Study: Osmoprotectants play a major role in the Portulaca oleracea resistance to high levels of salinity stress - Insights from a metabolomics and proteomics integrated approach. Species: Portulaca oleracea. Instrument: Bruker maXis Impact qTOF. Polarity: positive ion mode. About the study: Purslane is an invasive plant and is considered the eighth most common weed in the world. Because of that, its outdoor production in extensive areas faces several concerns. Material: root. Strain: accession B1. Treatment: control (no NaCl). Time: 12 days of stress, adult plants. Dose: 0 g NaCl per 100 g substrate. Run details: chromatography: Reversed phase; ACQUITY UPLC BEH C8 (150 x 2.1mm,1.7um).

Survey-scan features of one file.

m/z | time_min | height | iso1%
634.9 | 0.10 | 8.7e4 | 10
804.8 | 0.10 | 3.1e4 | 15
940.8 | 0.10 | 2.6e4 | 21
736.9 | 0.10 | 2.1e4 | 14
873.3 | 0.10 | 9.5e3 | 15
941.3 | 0.10 | 9.5e3 | -
771.4 | 0.10 | 7.8e3 | -
242.9 | 0.10 | 6.1e3 | -
668.9 | 0.10 | 5.6e3 | -
997.8 | 0.10 | 5.4e3 | -
929.8 | 0.10 | 4.2e3 | 33
930.2 | 0.10 | 2.6e3 | -
906.8 | 0.10 | 6.3e4 | 13
974.8 | 0.10 | 4.8e4 | 17
294.9 | 0.10 | 4.4e4 | 6
872.8 | 0.10 | 3.2e4 | 16
839.3 | 0.10 | 9.4e3 | 13
997.5 | 0.10 | 9.2e3 | -
975.3 | 0.10 | 9.1e3 | 17
952.1 | 0.10 | 8.5e3 | -
805.3 | 0.10 | 8.2e3 | -
907.3 | 0.10 | 8.2e3 | -
929.5 | 0.10 | 7.6e3 | -
140.1 | 0.10 | 7.4e3 | -
737.4 | 0.10 | 5.7e3 | -
884.2 | 0.10 | 5.2e3 | -
975.1 | 0.10 | 4.0e3 | 39
952.5 | 0.10 | 4.0e3 | -
907.2 | 0.10 | 3.4e3 | -
975.5 | 0.10 | 3.2e3 | -
952.8 | 0.10 | 3.0e3 | -
81.0 | 0.11 | 1.7e4 | -
998.1 | 0.11 | 2.7e3 | -
861.5 | 0.11 | 2.5e3 | -
157.1 | 0.11 | 3.0e4 | 9
288.9 | 0.11 | 2.7e3 | -
806.8 | 0.11 | 2.6e3 | -
197.0 | 0.12 | 2.6e3 | -
84.1 | 0.39 | 3.8e3 | -
118.1 | 0.41 | 5.7e3 | -
224.1 | 0.67 | 7.4e3 | -
203.0 | 0.70 | 2.5e3 | -
97.0 | 0.72 | 8.1e3 | -
165.0 | 0.72 | 5.3e3 | -
185.1 | 0.73 | 1.8e4 | -
203.1 | 0.73 | 5.1e3 | -
98.0 | 0.73 | 2.7e3 | -
108.6 | 0.75 | 5.4e3 | -
97.0 | 0.75 | 2.3e4 | -
80.0 | 0.75 | 1.8e4 | -
105.0 | 0.75 | 1.4e4 | 16
219.0 | 0.75 | 7.7e3 | -
168.1 | 0.75 | 7.3e3 | -
243.0 | 0.75 | 7.2e3 | 22
131.0 | 0.75 | 5.9e3 | -
100.6 | 0.75 | 5.6e3 | -
290.0 | 0.75 | 4.4e3 | -
183.0 | 0.75 | 3.9e3 | -
292.0 | 0.75 | 3.5e3 | -
135.1 | 0.75 | 3.1e3 | -
402.9 | 0.75 | 3.0e3 | -
642.9 | 0.75 | 2.4e3 | -
145.0 | 0.76 | 1.9e5 | 13
127.0 | 0.76 | 1.3e5 | 16
187.1 | 0.76 | 5.9e4 | 20
88.0 | 0.76 | 4.6e4 | 7
185.1 | 0.76 | 3.5e4 | 21
189.1 | 0.76 | 3.0e4 | 17
99.6 | 0.76 | 2.9e4 | -
259.0 | 0.76 | 2.6e4 | -
87.0 | 0.76 | 2.1e4 | -
261.0 | 0.76 | 2.1e4 | -
205.1 | 0.76 | 2.0e4 | 22
170.1 | 0.76 | 1.6e4 | 20
108.1 | 0.76 | 1.5e4 | -
207.1 | 0.76 | 1.3e4 | 23
80.5 | 0.76 | 1.0e4 | -
203.1 | 0.76 | 8.6e3 | -
100.1 | 0.76 | 8.5e3 | -
260.0 | 0.76 | 8.3e3 | -
159.0 | 0.76 | 7.8e3 | -
262.0 | 0.76 | 6.9e3 | -
201.0 | 0.76 | 5.6e3 | -
82.0 | 0.76 | 5.5e3 | -
176.0 | 0.76 | 5.3e3 | -
79.0 | 0.76 | 5.1e3 | -
97.5 | 0.76 | 4.7e3 | -
92.0 | 0.76 | 4.5e3 | -
242.0 | 0.76 | 4.4e3 | -
640.9 | 0.76 | 3.6e3 | 59
83.0 | 0.76 | 3.2e3 | -
220.0 | 0.76 | 3.1e3 | -
301.1 | 0.76 | 3.0e3 | -
638.9 | 0.76 | 3.0e3 | -
400.9 | 0.76 | 2.9e3 | -
639.9 | 0.76 | 2.8e3 | -
147.1 | 0.76 | 7.1e4 | 15
79.5 | 0.76 | 4.5e4 | -
88.5 | 0.76 | 3.4e4 | -
163.0 | 0.76 | 3.1e4 | 16
